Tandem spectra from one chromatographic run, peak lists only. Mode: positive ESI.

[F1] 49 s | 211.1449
strong (>30%): 211.148
medium (5-30%): 84.957 87.097 96.082 97.068 98.059 114.091 150.935 155.152 194.111

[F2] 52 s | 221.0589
strong (>30%): 186.089 221.063
medium (5-30%): 107.062 108.069 160.909 176.071 181.927 187.093 196.971 218.080

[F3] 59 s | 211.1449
strong (>30%): 211.146
medium (5-30%): 86.097 138.132 154.074 183.152
weak (<5%): 95.074 98.062 112.078 142.925 152.939

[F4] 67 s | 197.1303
strong (>30%): 197.130
medium (5-30%): 98.062 100.079 136.097 138.054 141.137 167.118 174.972 184.899
weak (<5%): 169.130

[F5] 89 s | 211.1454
strong (>30%): 211.145
medium (5-30%): 86.096 98.062 114.091 125.986 154.078 195.124
weak (<5%): 79.053 84.957 187.970

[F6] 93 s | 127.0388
strong (>30%): 84.960 109.027 127.040
medium (5-30%): 84.082 86.955 97.030 100.988 108.044

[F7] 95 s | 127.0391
strong (>30%): 84.958 109.030 127.041
medium (5-30%): 81.033 86.958 102.960 108.061 110.978

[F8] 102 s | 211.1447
strong (>30%): 211.145
medium (5-30%): 84.961 86.097 125.986 154.072 165.065 183.151
weak (<5%): 115.094 127.089 155.151

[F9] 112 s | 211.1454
strong (>30%): 211.146
medium (5-30%): 86.092 126.084 138.125 154.077 155.159 175.116 177.159 182.118 195.099

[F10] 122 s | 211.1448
strong (>30%): 211.147
medium (5-30%): 86.099 98.063 107.087 114.095 115.098 138.130 155.161 183.151 203.025

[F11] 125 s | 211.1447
strong (>30%): 211.145
medium (5-30%): 86.096 114.091 155.156 183.147
weak (<5%): 125.981 143.997 154.065 181.948 187.932

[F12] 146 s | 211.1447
strong (>30%): 211.146
medium (5-30%): 86.095 98.060 114.097 115.094 139.137 154.080 155.150 156.014 183.146

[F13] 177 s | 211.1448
strong (>30%): 211.146
medium (5-30%): 84.080 86.097 98.058 98.971 114.092 125.072 138.126 149.943 154.075

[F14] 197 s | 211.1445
strong (>30%): 211.146
medium (5-30%): 86.094 125.975 138.128 157.086 167.047 174.092
weak (<5%): 166.074 168.967 186.956

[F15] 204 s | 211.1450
strong (>30%): 211.146
medium (5-30%): 86.096 99.066 114.090 138.130 156.975 184.157
weak (<5%): 80.946 84.960

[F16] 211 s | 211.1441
strong (>30%): 211.145
medium (5-30%): 86.097 98.062 120.991 143.996 148.967 167.023 171.014 185.105 198.092

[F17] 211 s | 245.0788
strong (>30%): 245.078
medium (5-30%): 84.997 103.985 120.079 140.996 189.956
weak (<5%): 124.006 152.986 157.896 212.045

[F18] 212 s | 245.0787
strong (>30%): 245.075
medium (5-30%): 81.962 98.065 110.083 120.078 154.075 155.083 161.994 191.994 226.121

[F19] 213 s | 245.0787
strong (>30%): 120.081 142.081 197.971 203.019 245.078
medium (5-30%): 98.971 154.104 156.891 173.010 198.010

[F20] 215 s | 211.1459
strong (>30%): 211.146
medium (5-30%): 86.098 87.044 183.152
weak (<5%): 98.063 110.981 114.090 184.119 185.177 187.077

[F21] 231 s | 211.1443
strong (>30%): 211.146
medium (5-30%): 86.094 86.108 114.082 137.093 154.074 194.107
weak (<5%): 98.059 130.887 184.965

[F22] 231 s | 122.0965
strong (>30%): 105.071
medium (5-30%): 122.097

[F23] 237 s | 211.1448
strong (>30%): 211.147
medium (5-30%): 86.096 127.082 136.115 140.139 143.998 154.072 155.084 185.972 187.125

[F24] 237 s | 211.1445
strong (>30%): 211.146
medium (5-30%): 86.097 99.991 107.936 110.974

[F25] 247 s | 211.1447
strong (>30%): 211.146
medium (5-30%): 86.097 123.076 127.084 144.009 149.943 154.079 167.022 167.155 194.124

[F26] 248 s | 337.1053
strong (>30%): 337.108
medium (5-30%): 290.150 313.107 319.090
weak (<5%): 99.987 256.138 271.088 282.993 285.119 310.382

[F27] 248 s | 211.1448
strong (>30%): 211.146
medium (5-30%): 98.059 114.091 123.118 130.064 139.130 149.941 154.078 155.078 164.925

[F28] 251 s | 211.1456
strong (>30%): 86.096 211.145
medium (5-30%): 99.049 114.093 153.064 154.074 164.077 178.914 183.147 209.055

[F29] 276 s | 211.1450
strong (>30%): 211.145
medium (5-30%): 86.102 98.059 98.099 114.093 155.079 165.086 183.150 198.003 199.077

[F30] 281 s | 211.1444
strong (>30%): 211.146
medium (5-30%): 98.061 105.027 114.099 127.083 137.069 137.088 150.979 154.070 183.147

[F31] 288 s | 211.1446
strong (>30%): 211.145
medium (5-30%): 114.090 137.070 151.041 154.071 168.138 176.091 179.076 183.151 185.157

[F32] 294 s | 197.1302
strong (>30%): 197.127
medium (5-30%): 102.948 107.085 139.007 152.109 156.004 169.127 180.975 185.101 191.975

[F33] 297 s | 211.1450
strong (>30%): 211.146
medium (5-30%): 83.059 84.960 86.096 98.059 102.089 114.087 178.991 183.167 188.970

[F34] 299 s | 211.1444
strong (>30%): 211.145
medium (5-30%): 86.094 98.060 114.095 131.932 154.065 155.002 173.098 185.165 201.071

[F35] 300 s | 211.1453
strong (>30%): 211.145
medium (5-30%): 82.064 86.095 96.087 98.062 107.074 138.132 154.070 183.150 197.098

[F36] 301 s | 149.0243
strong (>30%): 121.029 149.024

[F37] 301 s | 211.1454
strong (>30%): 211.147
medium (5-30%): 86.095 98.057 138.130 144.000 154.071 157.106 167.161 170.194 183.166

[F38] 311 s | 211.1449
strong (>30%): 211.146
medium (5-30%): 85.086 86.096 109.084 143.995 171.115 189.084 200.060 201.013
weak (<5%): 98.060

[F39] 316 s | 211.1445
strong (>30%): 211.145
medium (5-30%): 94.066 97.060 98.061 112.024 114.080 140.141 155.154 161.072 170.968

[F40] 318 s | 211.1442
strong (>30%): 211.146
medium (5-30%): 105.068 114.090 123.117 153.063 183.148 183.171 185.173

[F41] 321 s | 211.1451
strong (>30%): 211.147
medium (5-30%): 86.097 146.998 152.047 154.080 183.143 187.003 194.111

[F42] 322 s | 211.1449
strong (>30%): 211.148
medium (5-30%): 74.932 84.961 86.099 98.062 99.117 114.093 116.096 140.140 183.155

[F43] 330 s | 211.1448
strong (>30%): 211.146
medium (5-30%): 86.096 98.062 114.093 138.132 165.102 187.032 187.115 203.067

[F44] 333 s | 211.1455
strong (>30%): 211.146
medium (5-30%): 86.096 99.988 114.092 125.069 140.142 149.937 155.037 186.919 186.992

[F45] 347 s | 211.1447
strong (>30%): 211.147
medium (5-30%): 88.907 127.087 138.134 143.983 183.153 195.090 196.104 205.029
weak (<5%): 154.070

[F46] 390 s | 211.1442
strong (>30%): 211.146
medium (5-30%): 80.939 86.087 86.099 98.060 126.060 129.981 154.078

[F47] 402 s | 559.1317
strong (>30%): 559.134
medium (5-30%): 80.948 299.060 299.090 357.067
weak (<5%): 224.071 225.048 279.033 301.059 301.211

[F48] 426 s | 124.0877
strong (>30%): 124.088
medium (5-30%): 83.058
weak (<5%): 84.946

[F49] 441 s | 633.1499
strong (>30%): 633.152
medium (5-30%): 357.066
weak (<5%): 171.102 268.995 300.059 358.073 371.103 373.095 374.102 618.857

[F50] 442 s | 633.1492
strong (>30%): 633.152
medium (5-30%): 223.060 225.060 343.017 373.078 373.102
weak (<5%): 301.065 350.982 355.068 372.107

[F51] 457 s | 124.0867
strong (>30%): 124.087
weak (<5%): 101.947

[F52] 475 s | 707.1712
strong (>30%): 707.170
medium (5-30%): 563.504
weak (<5%): 190.901 208.032 223.066 302.062 371.101 373.103 430.089 448.112

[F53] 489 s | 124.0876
strong (>30%): 124.087
weak (<5%): 83.061 84.047 84.064

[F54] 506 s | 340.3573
strong (>30%): 340.361
medium (5-30%): 83.087 97.030 205.254 211.205 215.109 252.251 280.271 281.118 338.352

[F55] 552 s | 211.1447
strong (>30%): 211.146
medium (5-30%): 86.096 95.085 130.021 140.139 143.069 155.975 170.183 183.087 196.107

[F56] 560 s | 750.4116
strong (>30%): 709.386 710.386 711.383
medium (5-30%): 219.095 693.351 694.359 695.358 712.386 713.387
weak (<5%): 709.305

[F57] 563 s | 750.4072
strong (>30%): 709.383 710.386 711.381
medium (5-30%): 219.094 331.143 693.348 695.354 712.382
weak (<5%): 471.151 694.348

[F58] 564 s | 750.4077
strong (>30%): 709.379 710.385 711.382
medium (5-30%): 219.092 299.028 471.152 693.349 694.352 695.353 712.386

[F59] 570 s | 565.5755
strong (>30%): 282.282 310.313 327.341 565.571
medium (5-30%): 281.298 283.286 299.310 309.330 311.323
weak (<5%): 257.010

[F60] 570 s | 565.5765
strong (>30%): 282.288 299.311 309.331 310.318 327.344 565.577
medium (5-30%): 281.301 300.312 311.324 328.344

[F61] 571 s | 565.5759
strong (>30%): 282.284 299.312 309.332 310.317 327.344 565.577
medium (5-30%): 281.301 283.291 300.311 311.322

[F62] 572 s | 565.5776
strong (>30%): 281.300 282.285 299.311 310.317 327.342 565.578
medium (5-30%): 283.288 300.315 309.332 311.319

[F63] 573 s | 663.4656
strong (>30%): 251.046 327.082 439.213 440.215 495.275 551.339 607.404 608.404 663.467
medium (5-30%): 383.144

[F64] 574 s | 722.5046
strong (>30%): 495.275 663.465 685.448
medium (5-30%): 327.084 439.210 496.286 607.400 608.409 664.470 686.453

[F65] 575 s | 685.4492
strong (>30%): 685.448
weak (<5%): 190.912 219.065 231.068 240.982 282.287 311.144 353.271 371.104 566.589

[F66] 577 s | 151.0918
strong (>30%): 110.082 151.090
medium (5-30%): 92.055 107.051 111.092 123.089 124.076 135.096

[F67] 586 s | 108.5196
strong (>30%): 92.053

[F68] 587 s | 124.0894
strong (>30%): 124.089
weak (<5%): 84.061 95.056 106.077

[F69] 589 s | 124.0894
strong (>30%): 124.090
weak (<5%): 83.059 105.960 106.073 107.067 115.965

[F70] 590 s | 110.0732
strong (>30%): 110.073
medium (5-30%): 83.998 88.007 93.047 97.011 100.015 106.016

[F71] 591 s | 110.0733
strong (>30%): 110.073
medium (5-30%): 93.910 97.014

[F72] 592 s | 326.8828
strong (>30%): 90.978 158.968
medium (5-30%): 84.088 95.046 115.096 123.043 243.890 263.892 280.977 325.202

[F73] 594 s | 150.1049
strong (>30%): 150.106
medium (5-30%): 80.943 104.050 109.084 124.088 147.094
weak (<5%): 108.048 133.079 135.090

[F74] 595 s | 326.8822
strong (>30%): 90.979
medium (5-30%): 100.091 111.963 126.098 158.966 243.003 253.118 259.060 285.805 325.174

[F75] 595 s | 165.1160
strong (>30%): 124.089 165.118
medium (5-30%): 83.066 106.067 120.082 122.079 125.084 137.082 148.095 149.078

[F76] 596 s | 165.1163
strong (>30%): 125.085 165.117
medium (5-30%): 80.952 91.059 123.094 124.090 131.053 136.091 148.091 149.082

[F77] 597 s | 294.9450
strong (>30%): 90.978
medium (5-30%): 97.098 158.963 158.979 173.093 176.982 226.964 249.110 277.132 293.142

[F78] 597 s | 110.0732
strong (>30%): 110.073
medium (5-30%): 93.069 97.010
weak (<5%): 92.050

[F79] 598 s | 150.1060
strong (>30%): 150.106
medium (5-30%): 80.950 82.948 107.052 109.069 110.083 123.089 124.091 133.070 134.078

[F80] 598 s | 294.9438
strong (>30%): 90.978 158.968
medium (5-30%): 142.169 191.086 230.106 235.061 253.155 254.294 293.185 293.228

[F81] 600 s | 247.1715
strong (>30%): 124.089
medium (5-30%): 148.090 165.116 247.168
weak (<5%): 83.062 125.090

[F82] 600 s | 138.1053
strong (>30%): 138.105
medium (5-30%): 79.054 97.084 110.097 121.079 122.092

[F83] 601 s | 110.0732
strong (>30%): 110.073
medium (5-30%): 78.000 88.009
weak (<5%): 97.013 106.014

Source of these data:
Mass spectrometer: maXis
Method: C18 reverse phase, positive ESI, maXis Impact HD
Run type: blank
Title: HMP cultures full set
Repository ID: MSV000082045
